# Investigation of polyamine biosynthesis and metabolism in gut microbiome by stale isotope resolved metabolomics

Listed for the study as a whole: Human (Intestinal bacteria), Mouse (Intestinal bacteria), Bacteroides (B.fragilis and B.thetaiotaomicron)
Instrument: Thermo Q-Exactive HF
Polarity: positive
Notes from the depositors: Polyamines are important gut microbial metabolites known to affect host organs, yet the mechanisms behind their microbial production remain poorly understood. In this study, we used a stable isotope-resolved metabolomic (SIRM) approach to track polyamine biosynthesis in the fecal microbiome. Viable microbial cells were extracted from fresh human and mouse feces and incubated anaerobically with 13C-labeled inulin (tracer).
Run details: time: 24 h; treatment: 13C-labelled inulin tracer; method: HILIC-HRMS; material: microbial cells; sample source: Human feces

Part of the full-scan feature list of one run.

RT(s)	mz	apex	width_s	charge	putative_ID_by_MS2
79	114.092	8.2e6	8	-
79	74.061	4.4e6	6	-
79	74.097	3.7e6	3	-
79	80.050	3.7e6	8	-
80	212.095	3.5e6	53	1	C7H18NO4S+
85	114.091	6.4e6	5	-
85	74.097	3.0e6	3	-
85	102.128	1.2e8	5	-
85	74.061	3.8e6	5	-
90	102.128	1.3e8	3	1
90	114.091	6.8e6	3	-
90	80.050	3.1e6	4	1
90	74.097	3.0e6	5	-
91	102.128	1.4e8	2	1
91	114.092	7.5e6	2	1
97	102.128	6.6e7	4	-
100	114.092	5.9e6	7	-
101	102.128	8.2e7	4	-
107	102.128	8.4e7	1	-
117	416.228	1.1e7	9	1	C20H34NO8+
117	311.185	3.4e6	8	1
121	272.185	1.2e7	4	1
121	255.159	8.2e6	5	1	C14H23O4+
121	344.254	2.9e6	5	-	C17H34N3O4+
123	432.238	7.4e6	5	1
123	652.402	3.4e6	5	1
124	279.170	4.3e6	5	1
124	223.063	4.3e6	6	1
126	245.186	1.1e7	5	1
127	231.170	1.1e7	6	1
127	219.134	4.5e6	6	1
127	217.155	3.0e6	6	1
127	261.144	9.3e6	6	1
127	203.139	7.4e6	6	1
127	229.155	5.5e6	6	1
127	189.123	5.5e6	6	1
127	233.149	4.1e6	6	1
127	302.196	3.6e6	6	1
127	279.101	3.1e6	8	1
127	260.160	2.9e6	6	1	C11H22N3O4+
129	102.128	7.8e6	1	-
130	102.128	1.8e7	1	-
131	102.128	4.4e7	1	-
135	316.212	4.8e6	10	1	C16H30NO5+
136	102.128	4.5e7	2	-
138	192.078	6.6e6	16	1
138	130.050	5.5e6	7	-
138	124.039	3.9e6	8	1
138	432.238	1.5e7	10	1
138	415.211	7.5e6	10	1
138	102.128	4.9e7	1	-
140	102.128	5.4e7	1	-
141	130.050	6.0e6	2	-
142	235.119	1.7e7	9	1	C11H15N4O2+
143	102.128	1.6e8	3	-
143	134.027	4.2e7	8	1
143	114.091	1.1e7	12	-	C6H12NO+
143	141.066	5.0e6	7	1	C6H9N2O2+
143	74.061	4.6e6	5	-
143	88.022	3.0e6	5	-
147	338.341	1.7e7	20	1
148	102.128	1.7e8	3	1
148	166.086	2.3e7	9	1	C9H12NO2+
148	212.095	2.1e7	4	1
148	288.289	1.2e7	31	1
148	103.131	1.1e7	4	1
148	279.159	8.1e6	28	1
148	130.050	6.8e6	7	1
148	149.023	6.7e6	3	1
148	100.076	5.6e6	3	1
148	120.081	5.5e6	9	1
148	141.066	4.7e6	4	-	C6H9N2O2+
148	74.061	4.6e6	5	-
148	74.097	4.3e6	4	-
148	316.321	3.8e6	32	1	C19H42NO2+
148	80.050	3.4e6	4	1
148	275.258	3.2e6	34	1	C16H35O3+
148	190.071	3.0e6	4	-
148	178.062	3.0e6	11	1
150	114.092	6.7e6	4	-
151	134.027	4.5e6	3	-
152	160.133	1.5e7	16	1	C8H18NO2+
153	114.091	6.6e6	2	-
153	130.050	4.8e6	4	-
155	118.086	4.1e7	13	1
155	114.092	5.5e6	2	-
155	86.097	5.4e6	5	-
156	86.097	4.8e6	2	-
157	114.091	6.3e6	2	-
158	102.128	1.2e8	6	-
158	132.102	4.7e7	8	1	C6H14NO2+
158	86.097	7.5e6	2	-
158	100.076	3.7e6	5	-
159	114.091	6.7e6	2	-
160	132.102	4.7e7	8	1	C6H14NO2+
160	130.050	3.2e6	6	-
161	114.092	4.9e6	2	-
162	102.128	1.4e8	6	-
162	114.091	7.1e6	2	-
162	86.097	7.0e6	5	-
162	150.058	4.5e6	15	1
162	134.027	4.4e6	3	-
162	74.061	4.4e6	10	-
166	86.097	5.2e6	2	-
166	134.027	3.5e6	4	-
166	80.050	3.1e6	4	-
168	100.076	3.4e6	2	-
169	102.128	1.5e8	3	-
169	148.060	2.0e7	24	-	glutamic acid, C5H9NO4 [M+H]+
169	114.091	1.0e7	10	-
169	100.076	5.3e6	4	-
169	86.097	5.0e6	3	-
169	80.050	3.3e6	3	-
169	130.050	3.3e6	3	-
169	123.055	3.2e6	4	-	C6H6N2O [M+H]+
169	86.061	3.1e6	3	-
171	86.097	3.2e6	2	-
171	80.050	3.0e6	2	-
175	114.092	8.2e6	4	-
175	100.076	6.7e6	5	1
175	74.061	5.1e6	10	1
175	74.097	3.8e6	11	1
175	86.061	3.3e6	3	-
175	80.050	3.2e6	9	1
175	86.097	3.2e6	4	-
176	102.128	1.4e8	4	-
181	102.128	6.2e7	4	-
181	100.076	3.6e6	4	-
184	114.092	5.3e6	13	-
184	100.076	4.2e6	5	-
184	86.061	3.1e6	7	-
184	102.128	7.1e7	6	-
188	100.076	3.3e6	2	-
191	102.128	9.1e7	2	-
191	86.061	4.9e6	3	1
191	100.076	4.8e6	3	-
193	149.023	3.6e6	6	-
194	102.128	5.6e7	1	-
195	102.128	6.5e7	2	1
195	123.055	6.9e6	25	1	C6H6N2O [M+H]+
195	114.091	5.3e6	14	-
195	202.180	4.1e6	36	-	4-Hydroxy-1-(2-hydroxyethyl)-2,2,6,6-tetramethylpiperidine, C11H23NO2 [M+H]+
195	74.061	3.3e6	4	-
195	86.061	3.3e6	3	-
195	100.076	3.2e6	3	-
197	102.128	4.0e7	4	-
203	102.128	4.6e7	6	-
210	102.128	4.2e7	4	-
211	123.055	5.2e6	6	-	C6H6N2O [M+H]+
217	102.128	2.2e7	3	-
218	288.289	4.6e6	23	-
218	123.055	4.5e6	5	-	C6H6N2O [M+H]+
218	114.091	3.0e6	5	-
219	102.128	2.3e7	7	-
223	123.055	3.5e6	10	-	C6H6N2O [M+H]+
225	102.128	1.5e7	4	-
229	102.128	1.2e7	4	-
229	114.092	3.1e6	5	-
236	102.128	1.5e7	9	-
236	245.186	5.2e6	11	1
240	272.185	4.2e6	13	1	C14H26NO4+
242	102.128	1.2e7	2	-
244	202.180	9.5e7	2	1
244	231.170	1.5e7	5	1
244	134.081	1.0e7	1	1	C5H12NO3+
244	217.154	8.6e6	2	1
244	302.196	6.7e6	2	1
244	131.118	4.6e6	2	1
244	86.097	3.2e6	1	1
244	235.118	1.0e8	2	1	C11H15N4O2+
244	189.123	4.7e7	2	1
244	102.128	3.8e7	2	1
244	203.139	3.7e7	2	1	C9H19N2O3+
244	229.154	3.1e7	2	1
244	219.134	2.0e7	2	1
244	215.139	1.6e7	2	1	H-Pro-Val-OH, C10H18N2O3 [M+H]+
244	233.149	1.4e7	2	1
244	251.150	1.3e7	2	1
244	260.160	1.2e7	2	1
244	118.086	8.9e6	2	1
244	246.144	8.9e6	3	1	C10H20N3O4+
244	326.207	4.8e6	2	1
244	295.165	4.6e6	2	1
244	221.095	4.2e6	2	1
244	281.149	4.2e6	2	1
244	331.197	4.0e6	2	1
244	253.118	3.5e6	2	1
244	206.149	3.4e6	2	1
244	83.061	3.1e6	2	-
244	167.093	3.1e6	2	-
244	303.113	3.1e6	4	1
244	134.027	2.8e7	2	1
244	252.109	8.2e6	6	1	Deoxyadenosine, C10H13N5O3 [M+H]+
244	146.027	4.1e6	2	1
244	366.213	3.7e6	4	1
244	258.169	3.0e6	2	1
245	123.055	2.9e7	4	1
245	128.072	6.3e6	3	-
245	298.096	4.7e6	4	1
245	269.160	4.5e6	4	1
